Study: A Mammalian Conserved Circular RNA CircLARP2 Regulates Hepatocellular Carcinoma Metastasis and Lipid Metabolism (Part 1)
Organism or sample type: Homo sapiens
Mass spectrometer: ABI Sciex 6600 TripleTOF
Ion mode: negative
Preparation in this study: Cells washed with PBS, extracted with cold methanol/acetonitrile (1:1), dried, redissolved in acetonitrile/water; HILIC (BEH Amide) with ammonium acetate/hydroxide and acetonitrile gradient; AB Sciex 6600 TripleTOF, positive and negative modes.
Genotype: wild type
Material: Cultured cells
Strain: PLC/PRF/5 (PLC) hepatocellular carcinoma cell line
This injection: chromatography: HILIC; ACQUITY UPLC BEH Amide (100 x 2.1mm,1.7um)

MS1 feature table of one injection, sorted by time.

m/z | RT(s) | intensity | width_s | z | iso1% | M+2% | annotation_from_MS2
1194.8138 | 827 | 1.3e6 | 6 | 1 | 72 | - |
888.6733 | 828 | 2.3e6 | 19 | 1 | 62 | 20 | PC 40:1, C48H94NO8P [M+HCOO]-
859.6939 | 831 | 2.1e8 | 8 | 1 | 55 | 17 |
799.6723 | 831 | 2.3e7 | 8 | 1 | 53 | 14 |
1674.3890 | 831 | 7.6e6 | 7 | 1 | 106 | 62 |
927.6816 | 833 | 1.1e7 | 15 | 1 | 58 | 17 |
849.6650 | 833 | 1.6e6 | 14 | 1 | 49 | 42 |
1742.3767 | 833 | 1.3e6 | 11 | 1 | 116 | 68 |
989.6525 | 834 | 1.4e6 | 14 | 1 | 61 | - |
995.6690 | 837 | 2.7e6 | 10 | 1 | 56 | 17 |
680.6223 | 837 | 1.6e6 | 6 | 1 | 50 | 25 | C42H82NO5-
1194.8142 | 838 | 1.6e6 | 7 | 1 | 73 | 27 |
760.6100 | 843 | 3.0e6 | 8 | 1 | 53 | 14 |
676.6273 | 843 | 2.3e6 | 7 | 1 | 50 | 12 |
826.6365 | 843 | 2.2e6 | 9 | 1 | 48 | 16 |
1032.7604 | 843 | 1.8e6 | 7 | 1 | 63 | 20 | C56H106NO15-
692.6223 | 844 | 1.3e8 | 7 | 1 | 49 | 13 | C43H82NO5-
646.6166 | 844 | 1.9e7 | 7 | 1 | 47 | 11 | C42H80NO3-
682.5938 | 844 | 8.8e6 | 8 | 1 | 51 | 38 |
709.6125 | 844 | 4.0e6 | 9 | 1 | 46 | 12 |
1340.2453 | 844 | 1.8e6 | 6 | 1 | 102 | 48 |
882.7072 | 845 | 4.9e6 | 7 | 1 | 58 | 19 | C51H96NO10-
1020.7601 | 845 | 2.1e6 | 7 | 1 | 66 | 19 |
800.6206 | 847 | 2.5e6 | 9 | 1 | 51 | 15 |
850.6353 | 848 | 3.1e6 | 8 | 1 | 63 | 20 |
666.6066 | 849 | 6.2e7 | 8 | 1 | 46 | 11 | C41H80NO5-
620.6007 | 849 | 8.8e6 | 8 | 1 | 45 | 10 |
656.5780 | 849 | 3.3e6 | 8 | 1 | 51 | 36 |
734.5940 | 849 | 1.6e6 | 8 | 1 | 47 | 16 |
856.6912 | 851 | 1.3e8 | 7 | 1 | 55 | 17 | C49H94NO10-
810.6856 | 851 | 2.6e7 | 7 | 1 | 56 | 16 |
1668.3844 | 851 | 2.7e6 | 6 | 1 | 106 | 64 |
924.6787 | 851 | 1.0e7 | 9 | 1 | 57 | 18 |
873.6777 | 851 | 2.2e6 | 6 | 1 | 53 | - |
900.7175 | 851 | 1.4e6 | 7 | 1 | 69 | 18 |
846.6627 | 852 | 5.7e6 | 9 | 1 | 54 | 43 |
718.6380 | 852 | 1.6e6 | 7 | 1 | 60 | 19 |
992.6661 | 853 | 1.6e6 | 11 | 1 | 67 | 19 |
861.7091 | 854 | 5.3e6 | 9 | 1 | 58 | 18 | C48H98N2O8P-
1032.7602 | 854 | 1.9e6 | 7 | 1 | 67 | 24 | C56H106NO15-
692.6225 | 856 | 4.4e7 | 8 | 1 | 49 | - | C43H82NO5-
646.6166 | 856 | 6.0e6 | 8 | 1 | 44 | - | C42H80NO3-
760.6101 | 856 | 2.2e6 | 8 | 1 | 47 | - |
710.6151 | 856 | 1.3e6 | 8 | - | - | - |
682.5938 | 857 | 6.4e6 | 8 | - | - | - |
873.7126 | 862 | 4.2e6 | 11 | 1 | 57 | 18 |
1208.8309 | 865 | 2.4e6 | 7 | 1 | 73 | 29 |
694.6382 | 867 | 7.8e6 | 7 | 1 | 48 | 12 | C43H84NO5-
684.6112 | 867 | 2.1e6 | 6 | 1 | 54 | 38 |
870.7077 | 869 | 3.6e6 | 7 | 1 | 57 | 16 | C50H96NO10-
668.6229 | 870 | 5.4e6 | 6 | 1 | 47 | 12 | C41H82NO5-
658.5943 | 870 | 1.5e6 | 7 | 1 | 48 | 36 |
858.7085 | 871 | 2.7e6 | 6 | - | - | - |
874.6926 | 871 | 1.3e6 | 9 | 1 | 68 | 27 |
706.6387 | 875 | 4.9e6 | 8 | 1 | 50 | 13 | C44H84NO5-
696.6102 | 875 | 1.6e6 | 6 | - | - | - |
680.6225 | 879 | 3.1e7 | 8 | 1 | 48 | 12 | C42H82NO5-
670.5941 | 879 | 7.1e6 | 8 | 1 | 47 | 36 |
634.6168 | 879 | 4.6e6 | 8 | 1 | 45 | 12 | C41H80NO3-
697.6129 | 879 | 2.6e6 | 9 | 1 | 45 | 13 |
748.6101 | 879 | 1.8e6 | 8 | 1 | 47 | 11 |
784.6259 | 879 | 1.6e6 | 10 | 1 | 47 | 14 | C45H88NO7P [M-H]-
870.7075 | 880 | 4.0e6 | 8 | 1 | 55 | 17 | C50H96NO10-
1046.7769 | 882 | 3.5e6 | 7 | 1 | 60 | 22 |
942.7211 | 883 | 2.2e6 | 11 | 1 | 57 | 21 | PC 44:2, C52H100NO8P [M+HCOO]-
242.9442 | 888 | 1.5e6 | 104 | - | - | - |
916.7053 | 889 | 3.8e6 | 10 | 1 | 58 | 19 | PC 42:1, C50H98NO8P [M+HCOO]-
887.7264 | 891 | 3.6e6 | 10 | 1 | 58 | 17 | C50H100N2O8P-
682.6385 | 899 | 1.2e6 | 8 | 1 | 47 | 13 |
720.6542 | 903 | 5.8e6 | 6 | 1 | 52 | 13 | C45H86NO5-
710.6256 | 903 | 1.9e6 | 5 | - | - | - |
828.6521 | 904 | 2.9e6 | 8 | 1 | 55 | 15 |
884.7230 | 907 | 5.7e6 | 7 | 1 | 60 | 16 | C51H98NO10-
678.6435 | 907 | 2.9e6 | 7 | 1 | 45 | 11 |
694.6380 | 908 | 1.6e8 | 7 | 1 | 48 | 13 | C43H84NO5-
648.6322 | 908 | 2.2e7 | 7 | 1 | 47 | 12 |
684.6094 | 908 | 1.3e7 | 11 | 1 | 47 | 35 |
711.6282 | 908 | 5.5e6 | 10 | 1 | 49 | 14 |
762.6257 | 908 | 3.8e6 | 9 | 1 | 54 | 13 |
1344.2771 | 908 | 2.7e6 | 7 | 1 | 105 | 49 |
316.9490 | 912 | 1.5e6 | 98 | 1 | 7 | - |
248.9613 | 913 | 1.6e6 | 102 | - | - | - |
708.6545 | 925 | 4.4e6 | 6 | 1 | 49 | 13 | C44H86NO5-
698.6262 | 925 | 1.9e6 | 6 | - | - | - |
1343.9083 | 926 | 1.9e6 | 10 | 1 | 80 | 34 |
696.6544 | 927 | 4.4e6 | 6 | 1 | 49 | 12 |
686.6261 | 927 | 1.6e6 | 6 | 1 | 47 | 37 |
1369.9233 | 931 | 3.0e6 | 10 | 1 | 87 | 39 |
708.6542 | 934 | 4.5e6 | 8 | 1 | 50 | 13 | C44H86NO5-
698.6256 | 934 | 1.9e6 | 8 | 1 | 51 | 36 |
1395.9386 | 938 | 2.5e6 | 10 | 1 | 89 | 43 |
944.7363 | 940 | 1.3e6 | 10 | 1 | 55 | 19 | PC 44:1, C52H102NO8P [M+HCOO]-
1011.8153 | 941 | 1.4e6 | 9 | 1 | 68 | 23 |
680.6589 | 952 | 3.8e6 | 6 | 1 | 49 | 11 |
722.6694 | 956 | 3.9e6 | 6 | 1 | 51 | 15 | C45H88NO5-
1345.9220 | 956 | 2.7e6 | 10 | 1 | 82 | 36 |
712.6406 | 956 | 1.8e6 | 6 | 1 | 48 | 31 |
1422.9543 | 956 | 1.2e6 | 15 | - | - | - |
1371.9370 | 957 | 1.7e7 | 9 | 1 | 84 | 38 |
1393.9190 | 957 | 3.9e6 | 9 | 1 | 79 | 43 |
